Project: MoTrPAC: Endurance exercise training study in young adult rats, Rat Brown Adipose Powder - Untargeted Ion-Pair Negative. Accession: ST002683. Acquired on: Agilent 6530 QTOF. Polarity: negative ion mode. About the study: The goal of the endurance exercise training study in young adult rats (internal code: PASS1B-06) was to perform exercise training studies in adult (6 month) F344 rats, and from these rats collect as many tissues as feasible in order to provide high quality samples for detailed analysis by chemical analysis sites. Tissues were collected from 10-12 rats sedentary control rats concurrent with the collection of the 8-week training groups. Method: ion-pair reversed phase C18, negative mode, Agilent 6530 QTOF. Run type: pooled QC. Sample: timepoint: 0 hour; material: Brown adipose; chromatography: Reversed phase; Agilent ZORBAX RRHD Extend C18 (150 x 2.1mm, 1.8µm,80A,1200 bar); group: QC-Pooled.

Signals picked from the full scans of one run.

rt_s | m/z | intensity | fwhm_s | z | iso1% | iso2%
329 | 896.021 | 2.6e3 | 5 | 1 | 51 | -
329 | 621.977 | 2.1e3 | 6 | - | - | -
330 | 397.103 | 6.2e3 | 6 | 1 | 11 | -
330 | 747.048 | 5.1e3 | 5 | - | - | -
330 | 388.980 | 4.0e3 | 8 | 1 | 20 | 48
330 | 370.969 | 3.5e3 | 5 | - | - | -
330 | 167.997 | 2.8e3 | 5 | - | - | -
330 | 1043.077 | 2.3e3 | 4 | - | - | -
331 | 182.013 | 1.0e4 | 5 | - | - | -
331 | 473.002 | 7.7e3 | 4 | 1 | 15 | -
331 | 456.059 | 4.5e3 | 4 | - | - | -
331 | 478.039 | 3.3e3 | 5 | - | - | -
331 | 752.086 | 2.6e3 | 5 | - | - | -
331 | 493.088 | 2.5e3 | 7 | - | - | -
332 | 544.148 | 2.4e3 | 6 | 1 | 38 | -
334 | 558.163 | 2.8e3 | 5 | - | - | -
334 | 560.178 | 2.5e3 | 6 | - | - | -
334 | 576.176 | 2.2e3 | 9 | - | - | -
336 | 502.974 | 3.2e3 | 7 | - | - | -
336 | 232.976 | 2.5e3 | 15 | - | - | -
336 | 404.004 | 2.2e3 | 4 | - | - | -
337 | 365.920 | 5.6e3 | 17 | 1 | 17 | 40
337 | 267.935 | 3.4e3 | 17 | - | - | -
337 | 304.078 | 3.4e3 | 4 | - | - | -
338 | 347.946 | 2.9e3 | 14 | - | - | -
338 | 424.102 | 2.2e3 | 4 | - | - | -
339 | 211.959 | 2.6e3 | 14 | - | - | -
339 | 447.925 | 2.5e3 | 17 | - | - | -
339 | 504.936 | 2.3e3 | 16 | - | - | -
340 | 302.066 | 8.9e3 | 5 | 1 | 12 | -
340 | 481.956 | 5.0e3 | 6 | 1 | 33 | 54
340 | 115.921 | 4.2e3 | 5 | - | - | -
340 | 448.113 | 3.5e3 | 7 | 1 | 23 | -
340 | 397.034 | 3.2e3 | 6 | - | - | -
340 | 425.030 | 2.9e3 | 9 | - | - | -
340 | 380.029 | 2.7e3 | 7 | - | - | -
340 | 263.994 | 2.5e3 | 19 | - | - | -
340 | 124.008 | 2.3e3 | 7 | - | - | -
340 | 530.934 | 2.2e3 | 5 | - | - | -
341 | 399.028 | 1.1e4 | 6 | 1 | 17 | -
341 | 141.017 | 7.4e3 | 8 | - | - | -
341 | 533.186 | 7.4e3 | 4 | - | - | -
341 | 343.028 | 7.4e3 | 5 | - | - | -
341 | 521.046 | 5.9e3 | 5 | - | - | -
341 | 366.015 | 5.6e3 | 5 | 1 | 20 | 16
341 | 475.010 | 5.0e3 | 6 | 1 | 28 | -
341 | 589.106 | 4.8e3 | 4 | - | - | -
341 | 132.924 | 4.4e3 | 12 | - | - | -
341 | 554.985 | 4.2e3 | 6 | - | - | -
341 | 359.013 | 4.1e3 | 5 | - | - | -
341 | 597.031 | 3.8e3 | 5 | - | - | -
341 | 464.034 | 3.7e3 | 6 | 1 | 29 | -
341 | 105.020 | 3.1e3 | 4 | - | - | -
341 | 436.939 | 3.0e3 | 10 | - | - | -
341 | 762.059 | 2.8e3 | 4 | - | - | -
341 | 434.994 | 2.7e3 | 6 | - | - | -
341 | 312.095 | 2.5e3 | 5 | - | - | -
341 | 591.102 | 2.5e3 | 4 | - | - | -
341 | 299.006 | 2.5e3 | 13 | - | - | -
341 | 639.016 | 2.2e3 | 4 | - | - | -
341 | 357.987 | 2.2e3 | 6 | - | - | -
341 | 563.034 | 2.2e3 | 5 | - | - | -
341 | 455.038 | 2.0e3 | 7 | - | - | -
342 | 259.007 | 7.9e3 | 5 | - | - | -
342 | 607.106 | 3.3e3 | 7 | - | - | -
342 | 99.926 | 3.1e3 | 17 | - | - | -
342 | 615.004 | 2.6e3 | 8 | - | - | -
342 | 117.929 | 2.2e3 | 13 | - | - | -
343 | 276.066 | 5.5e3 | 5 | - | - | -
343 | 118.925 | 3.1e3 | 19 | - | - | -
343 | 375.990 | 2.4e3 | 6 | - | - | -
344 | 173.004 | 7.9e3 | 5 | - | - | -
344 | 553.139 | 4.4e3 | 5 | - | - | -
344 | 392.964 | 2.0e3 | 15 | - | - | -
345 | 217.003 | 7.2e3 | 16 | - | - | -
345 | 422.933 | 4.2e3 | 17 | - | - | -
346 | 251.975 | 3.5e3 | 15 | - | - | -
346 | 236.972 | 2.2e3 | 19 | - | - | -
347 | 158.940 | 9.1e3 | 16 | 1 | 15 | -
347 | 234.976 | 5.9e3 | 8 | - | - | -
347 | 100.935 | 3.8e3 | 6 | - | - | -
347 | 264.041 | 2.3e3 | 4 | - | - | -
348 | 119.036 | 2.8e3 | 7 | - | - | -
348 | 362.291 | 2.6e3 | 7 | - | - | -
350 | 448.114 | 6.7e3 | 6 | 1 | 19 | -
350 | 327.047 | 3.4e3 | 4 | - | - | -
350 | 554.149 | 2.1e3 | 4 | - | - | -
351 | 272.045 | 8.8e3 | 5 | - | - | -
351 | 134.895 | 6.9e3 | 4 | - | - | -
351 | 316.035 | 6.0e3 | 4 | - | - | -
351 | 302.058 | 5.4e3 | 4 | - | - | -
351 | 282.051 | 5.0e3 | 5 | - | - | -
351 | 483.031 | 4.1e3 | 6 | - | - | -
351 | 340.938 | 3.2e3 | 4 | - | - | -
351 | 131.929 | 2.9e3 | 8 | - | - | -
351 | 136.892 | 2.6e3 | 4 | - | - | -
351 | 308.099 | 2.5e3 | 7 | - | - | -
351 | 137.899 | 2.5e3 | 4 | - | - | -
351 | 541.068 | 2.2e3 | 7 | - | - | -
352 | 296.008 | 8.7e3 | 5 | - | - | -
352 | 298.024 | 8.1e3 | 4 | - | - | -
352 | 328.035 | 4.5e3 | 5 | - | - | -
352 | 332.075 | 3.8e3 | 5 | - | - | -
352 | 163.025 | 3.6e3 | 3 | - | - | -
352 | 124.008 | 2.9e3 | 5 | - | - | -
352 | 345.276 | 2.4e3 | 4 | - | - | -
353 | 196.896 | 3.9e3 | 4 | - | - | -
353 | 179.998 | 3.3e3 | 3 | - | - | -
353 | 422.207 | 3.2e3 | 4 | - | - | -
353 | 240.020 | 2.4e3 | 4 | - | - | -
354 | 582.069 | 4.6e3 | 8 | 1 | 20 | -
354 | 759.724 | 3.0e3 | 5 | - | - | -
354 | 611.145 | 3.0e3 | 20 | 1 | 38 | -
354 | 1037.933 | 2.6e3 | 9 | - | - | -
354 | 1051.947 | 2.4e3 | 9 | - | - | -
355 | 510.859 | 7.2e3 | 7 | - | - | -
355 | 446.821 | 6.7e3 | 8 | - | - | -
355 | 639.766 | 3.9e3 | 6 | - | - | -
355 | 680.045 | 2.8e3 | 7 | 1 | 25 | -
355 | 541.790 | 2.8e3 | 8 | - | - | -
355 | 420.803 | 2.5e3 | 8 | - | - | -
356 | 285.022 | 6.7e3 | 4 | 1 | 19 | -
356 | 544.798 | 4.4e3 | 8 | - | - | -
356 | 322.827 | 4.1e3 | 8 | - | - | -
356 | 608.835 | 3.1e3 | 6 | - | - | -
356 | 642.774 | 3.1e3 | 7 | - | - | -
356 | 316.828 | 3.0e3 | 9 | - | - | -
356 | 383.000 | 2.8e3 | 5 | - | - | -
357 | 586.855 | 4.0e3 | 6 | - | - | -
357 | 546.794 | 2.6e3 | 8 | - | - | -
357 | 826.771 | 2.6e3 | 7 | - | - | -
357 | 940.715 | 2.5e3 | 6 | - | - | -
357 | 706.814 | 2.1e3 | 4 | - | - | -
357 | 426.023 | 2.1e3 | 10 | - | - | -
358 | 728.795 | 9.0e3 | 8 | - | - | -
358 | 762.732 | 6.0e3 | 9 | - | - | -
358 | 860.709 | 4.8e3 | 8 | - | - | -
358 | 198.918 | 4.7e3 | 8 | - | - | -
358 | 764.730 | 3.2e3 | 8 | - | - | -
358 | 956.679 | 2.9e3 | 8 | - | - | -
358 | 320.826 | 2.6e3 | 8 | - | - | -
358 | 974.653 | 2.4e3 | 8 | - | - | -
358 | 862.707 | 2.2e3 | 7 | - | - | -
358 | 348.844 | 2.1e3 | 8 | - | - | -
359 | 842.738 | 1.1e4 | 8 | - | - | -
359 | 428.849 | 8.2e3 | 9 | - | - | -
359 | 646.784 | 7.8e3 | 10 | - | - | -
359 | 434.864 | 7.7e3 | 12 | - | - | -
359 | 750.776 | 6.7e3 | 7 | - | - | -
359 | 664.757 | 5.1e3 | 6 | - | - | -
359 | 848.755 | 4.8e3 | 6 | - | - | -
359 | 962.698 | 4.6e3 | 6 | - | - | -
359 | 1017.969 | 4.2e3 | 10 | - | - | -
359 | 882.692 | 4.2e3 | 6 | - | - | -
359 | 800.003 | 3.5e3 | 5 | - | - | -
359 | 980.669 | 3.0e3 | 9 | - | - | -
359 | 448.817 | 2.9e3 | 9 | - | - | -
359 | 319.828 | 2.8e3 | 9 | - | - | -
359 | 1094.611 | 2.2e3 | 4 | - | - | -
359 | 300.040 | 2.1e3 | 12 | - | - | -
359 | 1060.672 | 2.1e3 | 5 | - | - | -
359 | 784.715 | 2.1e3 | 7 | - | - | -
360 | 864.719 | 5.1e3 | 8 | - | - | -
360 | 652.800 | 4.2e3 | 8 | - | - | -
360 | 237.055 | 4.0e3 | 4 | - | - | -
360 | 548.808 | 3.2e3 | 13 | - | - | -
360 | 336.888 | 2.9e3 | 10 | - | - | -
360 | 648.079 | 2.3e3 | 6 | - | - | -
361 | 388.065 | 4.9e3 | 4 | - | - | -
361 | 290.087 | 4.8e3 | 4 | - | - | -
361 | 477.971 | 3.4e3 | 6 | - | - | -
361 | 379.994 | 3.3e3 | 7 | - | - | -
361 | 272.089 | 2.1e3 | 6 | - | - | -
362 | 196.895 | 2.6e3 | 11 | - | - | -
362 | 256.050 | 2.2e3 | 4 | - | - | -
363 | 456.011 | 9.6e3 | 14 | 1 | 30 | 61
363 | 99.926 | 3.8e3 | 15 | - | - | -
363 | 554.821 | 3.0e3 | 5 | - | - | -
363 | 766.743 | 2.2e3 | 12 | - | - | -
363 | 167.013 | 2.1e3 | 5 | - | - | -
364 | 137.892 | 5.9e3 | 14 | - | - | -
365 | 132.900 | 8.1e3 | 14 | - | - | -
365 | 511.129 | 2.3e3 | 6 | - | - | -
366 | 399.948 | 8.8e3 | 13 | 1 | 35 | 74
367 | 70.947 | 9.1e3 | 17 | - | - | -
368 | 212.023 | 4.8e3 | 5 | - | - | -
368 | 438.942 | 2.7e3 | 14 | - | - | -
368 | 553.140 | 2.4e3 | 5 | 1 | 41 | -
369 | 155.866 | 2.4e3 | 14 | - | - | -
371 | 72.944 | 7.0e3 | 16 | - | - | -
371 | 436.943 | 3.0e3 | 16 | 1 | 34 | -
372 | 153.869 | 3.5e3 | 13 | - | - | -
373 | 270.797 | 2.2e3 | 14 | - | - | -
374 | 476.959 | 3.2e3 | 7 | - | - | -
374 | 138.891 | 2.2e3 | 15 | - | - | -
375 | 498.941 | 2.1e3 | 6 | - | - | -
377 | 525.071 | 5.5e3 | 6 | - | - | -
377 | 779.081 | 3.1e3 | 5 | - | - | -
377 | 1083.074 | 2.5e3 | 8 | 1 | 40 | 20
377 | 598.995 | 2.3e3 | 7 | - | - | -
378 | 639.011 | 7.7e3 | 10 | 1 | 13 | -
378 | 356.999 | 7.1e3 | 8 | 1 | 13 | -
378 | 217.003 | 4.7e3 | 5 | - | - | -
378 | 96.970 | 4.7e3 | 6 | - | - | -
378 | 387.108 | 4.6e3 | 4 | - | - | -
378 | 378.982 | 4.4e3 | 9 | - | - | -
378 | 316.981 | 4.1e3 | 7 | - | - | -
378 | 921.023 | 3.2e3 | 7 | 1 | 29 | -
378 | 823.047 | 3.0e3 | 7 | 1 | 32 | -
378 | 660.992 | 3.0e3 | 7 | - | - | -
378 | 116.929 | 2.4e3 | 6 | - | - | -
378 | 758.970 | 2.4e3 | 8 | - | - | -
378 | 299.007 | 2.1e3 | 4 | - | - | -
378 | 654.977 | 2.0e3 | 9 | - | - | -
379 | 341.025 | 3.9e3 | 4 | - | - | -
380 | 434.014 | 5.5e3 | 6 | 1 | 23 | -
380 | 264.016 | 4.6e3 | 3 | - | - | -
380 | 305.013 | 4.3e3 | 6 | - | - | -
380 | 817.031 | 2.8e3 | 9 | 1 | 25 | -
380 | 1073.005 | 2.7e3 | 7 | 1 | 43 | -
380 | 326.996 | 2.6e3 | 5 | - | - | -
381 | 371.036 | 9.6e3 | 5 | - | - | -
381 | 1061.093 | 5.5e3 | 9 | 1 | 32 | 22
381 | 694.045 | 5.2e3 | 7 | 1 | 29 | 14
381 | 647.030 | 2.5e3 | 4 | - | - | -
381 | 251.928 | 2.3e3 | 9 | - | - | -
381 | 79.958 | 2.2e3 | 7 | - | - | -
382 | 477.033 | 3.5e3 | 8 | 1 | 23 | -
382 | 310.045 | 2.6e3 | 9 | - | - | -
382 | 954.073 | 2.3e3 | 5 | - | - | -
383 | 1010.027 | 6.5e3 | 8 | 1 | 34 | 10
384 | 358.948 | 6.2e3 | 12 | - | - | -
384 | 311.039 | 2.6e3 | 7 | - | - | -
385 | 442.043 | 2.3e3 | 4 | - | - | -
385 | 230.870 | 2.1e3 | 7 | - | - | -
386 | 133.052 | 7.1e3 | 6 | - | - | -
386 | 307.035 | 7.0e3 | 10 | - | - | -
386 | 182.014 | 2.9e3 | 9 | - | - | -
387 | 277.024 | 4.5e3 | 9 | - | - | -
388 | 346.047 | 7.0e3 | 7 | 1 | 19 | -
388 | 279.060 | 6.2e3 | 6 | 1 | 22 | -
388 | 352.063 | 4.6e3 | 5 | 1 | 29 | -
388 | 273.988 | 3.9e3 | 7 | - | - | -
388 | 391.073 | 3.9e3 | 5 | - | - | -
388 | 385.056 | 3.0e3 | 6 | - | - | -
388 | 386.002 | 2.1e3 | 7 | 1 | 32 | -
388 | 497.072 | 2.1e3 | 7 | - | - | -
389 | 201.038 | 6.6e3 | 10 | 1 | 18 | -
389 | 410.047 | 5.5e3 | 9 | 1 | 14 | -
389 | 458.058 | 4.4e3 | 5 | 1 | 19 | -
389 | 316.035 | 4.3e3 | 6 | - | - | -
389 | 419.050 | 4.2e3 | 9 | 1 | 24 | -
389 | 428.051 | 3.4e3 | 6 | - | - | -
389 | 144.030 | 3.3e3 | 7 | - | - | -
389 | 313.052 | 2.9e3 | 10 | - | - | -
389 | 381.108 | 2.3e3 | 6 | - | - | -
389 | 398.040 | 2.2e3 | 7 | - | - | -
390 | 387.081 | 9.2e3 | 7 | 1 | 18 | -
390 | 359.027 | 3.4e3 | 11 | - | - | -
390 | 286.025 | 2.9e3 | 9 | - | - | -
390 | 409.065 | 2.2e3 | 5 | - | - | -
390 | 441.028 | 2.2e3 | 8 | - | - | -
391 | 247.014 | 6.0e3 | 9 | - | - | -
391 | 329.017 | 5.3e3 | 10 | - | - | -
391 | 287.052 | 3.4e3 | 5 | - | - | -
391 | 155.002 | 3.4e3 | 7 | - | - | -
391 | 324.087 | 3.0e3 | 6 | - | - | -
391 | 111.020 | 2.2e3 | 4 | - | - | -
392 | 374.993 | 3.6e3 | 16 | - | - | -
392 | 171.027 | 3.3e3 | 13 | - | - | -
392 | 368.971 | 2.9e3 | 8 | - | - | -
392 | 392.966 | 2.8e3 | 16 | - | - | -
393 | 411.021 | 3.9e3 | 11 | - | - | -
393 | 276.941 | 3.6e3 | 13 | - | - | -
393 | 318.976 | 2.8e3 | 15 | - | - | -
393 | 286.970 | 2.7e3 | 13 | - | - | -
393 | 371.003 | 2.4e3 | 6 | - | - | -
393 | 393.013 | 2.3e3 | 11 | - | - | -
394 | 122.976 | 6.2e3 | 13 | - | - | -
394 | 388.957 | 4.2e3 | 8 | - | - | -
394 | 236.972 | 4.2e3 | 18 | - | - | -
394 | 340.994 | 3.9e3 | 13 | - | - | -
394 | 346.055 | 3.7e3 | 8 | - | - | -
394 | 204.966 | 3.3e3 | 15 | - | - | -
394 | 579.071 | 3.0e3 | 5 | - | - | -
394 | 469.011 | 2.3e3 | 9 | - | - | -
394 | 306.951 | 2.1e3 | 12 | - | - | -
395 | 311.000 | 1.1e4 | 7 | - | - | -
395 | 311.099 | 8.3e3 | 7 | 1 | 22 | -
395 | 234.976 | 7.8e3 | 19 | - | - | -
395 | 549.062 | 5.8e3 | 7 | - | - | -
395 | 333.081 | 4.6e3 | 6 | - | - | -
395 | 398.980 | 4.1e3 | 14 | - | - | -
395 | 377.056 | 3.2e3 | 7 | - | - | -
395 | 408.990 | 3.1e3 | 7 | - | - | -
395 | 571.128 | 2.6e3 | 4 | - | - | -
395 | 415.083 | 2.4e3 | 4 | - | - | -
395 | 313.002 | 2.3e3 | 9 | - | - | -
395 | 282.958 | 2.2e3 | 13 | - | - | -
395 | 322.113 | 2.0e3 | 6 | - | - | -
396 | 555.084 | 5.5e3 | 5 | - | - | -
396 | 364.967 | 4.9e3 | 8 | - | - | -
396 | 571.041 | 3.6e3 | 6 | - | - | -
396 | 385.001 | 3.4e3 | 7 | - | - | -
396 | 297.084 | 3.0e3 | 5 | - | - | -
396 | 196.029 | 2.9e3 | 4 | - | - | -
396 | 363.013 | 2.8e3 | 7 | - | - | -
396 | 347.048 | 2.7e3 | 6 | - | - | -
396 | 287.024 | 2.7e3 | 6 | - | - | -
396 | 577.058 | 2.5e3 | 6 | - | - | -
396 | 200.955 | 2.2e3 | 9 | - | - | -
396 | 1037.934 | 2.2e3 | 21 | - | - | -
397 | 525.074 | 7.8e3 | 8 | - | - | -
397 | 214.083 | 6.1e3 | 5 | - | - | -
397 | 358.948 | 5.6e3 | 12 | - | - | -
397 | 307.071 | 4.9e3 | 9 | - | - | -
397 | 283.067 | 4.7e3 | 5 | - | - | -
397 | 663.085 | 4.7e3 | 6 | - | - | -
397 | 334.020 | 4.7e3 | 6 | - | - | -
397 | 445.008 | 2.6e3 | 16 | - | - | -
397 | 517.098 | 2.4e3 | 7 | - | - | -
397 | 475.077 | 2.1e3 | 5 | - | - | -
397 | 774.235 | 2.1e3 | 5 | - | - | -
398 | 393.089 | 9.0e3 | 6 | 1 | 28 | -
398 | 487.089 | 6.3e3 | 7 | - | - | -
398 | 317.090 | 4.9e3 | 6 | - | - | -
398 | 547.053 | 4.4e3 | 7 | - | - | -
398 | 620.162 | 4.3e3 | 6 | - | - | -
398 | 491.114 | 4.3e3 | 5 | - | - | -
398 | 314.009 | 4.2e3 | 6 | - | - | -
398 | 407.171 | 3.7e3 | 4 | - | - | -
398 | 483.026 | 3.5e3 | 8 | - | - | -
398 | 99.926 | 3.4e3 | 14 | - | - | -
398 | 493.109 | 3.3e3 | 6 | - | - | -
398 | 315.096 | 2.7e3 | 6 | - | - | -
398 | 382.997 | 2.3e3 | 8 | - | - | -
398 | 501.061 | 2.3e3 | 7 | - | - | -
398 | 303.051 | 2.2e3 | 6 | - | - | -
398 | 849.077 | 2.2e3 | 4 | - | - | -
398 | 227.058 | 2.1e3 | 5 | - | - | -
398 | 383.045 | 2.1e3 | 8 | - | - | -
399 | 361.072 | 1.1e4 | 6 | 1 | 21 | 90
399 | 431.148 | 9.9e3 | 5 | - | - | -
399 | 445.068 | 7.7e3 | 8 | - | - | -
399 | 507.134 | 6.1e3 | 5 | - | - | -
399 | 409.167 | 6.0e3 | 6 | - | - | -
399 | 381.035 | 5.5e3 | 6 | - | - | -
399 | 429.154 | 5.3e3 | 5 | - | - | -
399 | 316.980 | 5.0e3 | 15 | - | - | -
399 | 433.143 | 4.6e3 | 5 | - | - | -
399 | 146.983 | 4.2e3 | 9 | - | - | -
399 | 323.042 | 4.0e3 | 6 | - | - | -
399 | 379.043 | 3.7e3 | 7 | - | - | -
399 | 411.162 | 3.7e3 | 6 | - | - | -
399 | 325.035 | 3.6e3 | 6 | - | - | -
399 | 346.296 | 3.6e3 | 19 | - | - | -
399 | 589.137 | 3.4e3 | 7 | - | - | -
399 | 124.008 | 3.4e3 | 9 | - | - | -
399 | 391.080 | 3.0e3 | 7 | - | - | -
399 | 367.088 | 3.0e3 | 8 | - | - | -
399 | 309.061 | 2.9e3 | 6 | - | - | -
399 | 399.026 | 2.9e3 | 6 | - | - | -
399 | 321.017 | 2.9e3 | 5 | - | - | -
399 | 94.925 | 2.8e3 | 5 | - | - | -
399 | 520.998 | 2.7e3 | 14 | - | - | -
399 | 505.141 | 2.6e3 | 4 | - | - | -
399 | 587.136 | 2.6e3 | 7 | - | - | -
399 | 513.152 | 2.6e3 | 4 | - | - | -
399 | 451.084 | 2.2e3 | 6 | - | - | -
399 | 100.934 | 2.2e3 | 15 | - | - | -
400 | 141.017 | 9.2e3 | 12 | - | - | -
400 | 443.074 | 6.4e3 | 7 | 1 | 26 | -
400 | 485.092 | 5.3e3 | 7 | - | - | -
400 | 132.924 | 5.1e3 | 11 | - | - | -
400 | 461.048 | 3.7e3 | 8 | - | - | -
400 | 92.929 | 3.4e3 | 7 | - | - | -
400 | 505.003 | 3.4e3 | 8 | - | - | -
400 | 361.976 | 2.8e3 | 4 | - | - | -
400 | 115.921 | 2.7e3 | 8 | - | - | -
400 | 357.097 | 2.7e3 | 5 | - | - | -
400 | 516.966 | 2.3e3 | 7 | - | - | -
400 | 465.040 | 2.2e3 | 6 | - | - | -
401 | 299.006 | 8.6e3 | 14 | - | - | -
401 | 381.009 | 7.5e3 | 12 | 1 | 23 | -
401 | 457.051 | 4.1e3 | 7 | - | - | -
401 | 305.024 | 3.0e3 | 12 | - | - | -
401 | 324.088 | 2.1e3 | 5 | - | - | -
402 | 103.041 | 7.6e3 | 5 | - | - | -
402 | 341.024 | 6.2e3 | 15 | - | - | -
402 | 356.996 | 5.2e3 | 13 | - | - | -
402 | 385.051 | 4.4e3 | 5 | - | - | -
402 | 438.994 | 4.4e3 | 11 | - | - | -
402 | 514.982 | 3.1e3 | 5 | - | - | -
402 | 399.073 | 3.0e3 | 4 | - | - | -
403 | 453.019 | 1.1e4 | 8 | - | - | -
403 | 274.992 | 6.6e3 | 7 | - | - | -
403 | 283.020 | 4.5e3 | 7 | - | - | -
403 | 434.063 | 3.5e3 | 4 | - | - | -
403 | 248.035 | 3.4e3 | 4 | - | - | -
403 | 335.014 | 3.3e3 | 7 | - | - | -
